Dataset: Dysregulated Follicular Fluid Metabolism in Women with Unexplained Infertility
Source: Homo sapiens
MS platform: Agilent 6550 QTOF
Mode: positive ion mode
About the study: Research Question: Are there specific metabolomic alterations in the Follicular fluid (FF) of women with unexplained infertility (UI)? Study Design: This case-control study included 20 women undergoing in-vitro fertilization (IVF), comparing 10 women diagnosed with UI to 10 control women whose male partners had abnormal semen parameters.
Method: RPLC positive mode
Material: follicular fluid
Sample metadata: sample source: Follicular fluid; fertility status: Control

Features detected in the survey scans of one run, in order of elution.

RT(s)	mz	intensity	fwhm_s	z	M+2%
181	116.9704	4.4e2	13	-	-
182	354.9995	2.1e3	57	-	-
182	317.0217	1.1e3	29	-	-
182	189.0357	8.2e2	27	-	-
182	128.9814	7.3e2	89	-	-
182	329.0262	6.7e2	67	-	-
182	154.9874	5.2e2	10	-	-
183	108.0558	2.6e3	29	-	-
183	205.1856	1.8e3	45	-	-
183	154.0894	8.2e2	14	-	-
183	235.0724	5.5e2	16	-	-
183	128.9604	5.1e2	48	-	-
183	237.1454	4.6e2	13	-	-
183	112.9973	4.3e2	19	-	-
183	100.9547	3.7e2	11	-	-
183	392.9486	3.7e2	13	-	-
184	333.0187	4.2e3	63	1	-
184	103.0930	3.5e3	55	-	-
184	208.9529	1.1e3	85	-	-
184	276.1090	6.8e2	26	-	-
184	202.0762	5.7e2	5	-	-
184	224.0649	5.5e2	50	-	-
184	254.0983	5.3e2	24	-	-
184	249.1106	4.4e2	8	-	-
184	304.1707	3.3e2	11	-	-
185	133.0831	2.6e3	72	-	-
185	147.0414	1.2e3	33	-	-
185	133.9261	5.9e2	52	-	-
185	256.8168	5.5e2	14	-	-
185	102.9464	5.2e2	39	-	-
185	565.1490	4.1e2	14	-	-
188	196.1150	3.6e3	31	-	-
188	257.0408	2.7e3	159	-	-
188	189.9892	1.6e3	214	-	-
188	439.3239	1.3e3	35	-	-
188	274.9802	9.0e2	152	-	-
188	156.9750	7.5e2	143	-	-
188	240.1761	5.3e2	12	-	-
188	295.1543	4.0e2	15	-	-
191	142.0838	1.1e4	54	-	-
191	180.0626	7.0e2	32	-	-
191	221.1123	6.6e2	33	-	-
191	267.0753	5.8e2	49	-	-
191	253.0075	5.4e2	32	-	-
193	205.0482	1.0e3	53	-	-
193	112.9754	7.4e2	15	-	-
193	192.9264	6.9e2	68	-	-
193	131.0481	6.8e2	14	-	-
193	286.9774	5.6e2	34	-	-
193	441.3217	5.6e2	19	-	-
193	424.6740	5.0e2	34	-	-
193	136.9640	4.6e2	38	-	-
193	230.0994	4.3e2	17	-	-
193	213.0144	4.2e2	20	-	-
194	246.1839	1.6e3	65	-	-
194	214.9686	9.1e2	143	-	-
194	133.9831	6.5e2	57	-	-
196	184.1665	3.1e3	55	1	-
196	187.0087	1.4e3	35	-	-
196	231.1859	7.7e2	50	-	-
196	335.0144	6.3e2	21	-	-
196	201.1584	6.2e2	17	-	-
196	129.9696	6.1e2	49	-	-
196	206.1200	4.9e2	15	-	-
196	157.1310	4.4e2	21	-	-
196	178.9912	3.9e2	12	-	-
196	364.7182	3.6e2	22	-	-
199	127.1212	5.4e3	24	-	-
199	113.9622	3.8e3	343	-	-
199	250.7999	6.5e2	56	-	-
199	131.9821	6.0e2	52	-	-
199	306.7607	5.6e2	61	-	-
199	167.0510	5.1e2	52	-	-
203	152.0141	7.6e2	84	-	-
203	259.0538	7.1e2	33	-	-
203	144.9942	6.3e2	45	-	-
203	248.8031	5.3e2	14	-	-
203	370.9655	4.9e2	17	-	-
205	172.0143	1.5e3	109	-	-
205	124.1164	1.3e3	56	-	-
205	190.9294	1.3e3	146	-	-
205	243.9217	6.3e2	84	-	-
205	154.9879	4.6e2	23	-	-
208	269.1441	1.7e3	21	-	-
208	208.9811	4.5e2	15	-	-
212	230.1826	4.9e3	67	-	-
212	269.1411	1.1e3	44	-	-
212	180.0657	8.9e2	59	-	-
212	178.0686	7.3e2	23	-	-
212	100.9546	6.5e2	27	-	-
212	109.0387	6.2e2	36	-	-
212	149.9408	5.8e2	26	-	-
212	335.0342	5.8e2	25	-	-
214	134.9676	4.2e3	286	-	-
214	186.1462	3.5e3	87	-	-
214	108.0663	2.2e3	46	-	-
214	277.1216	1.7e3	53	-	-
214	137.0671	1.1e3	25	-	-
214	108.0444	9.8e2	72	-	-
214	184.0586	6.4e2	55	-	-
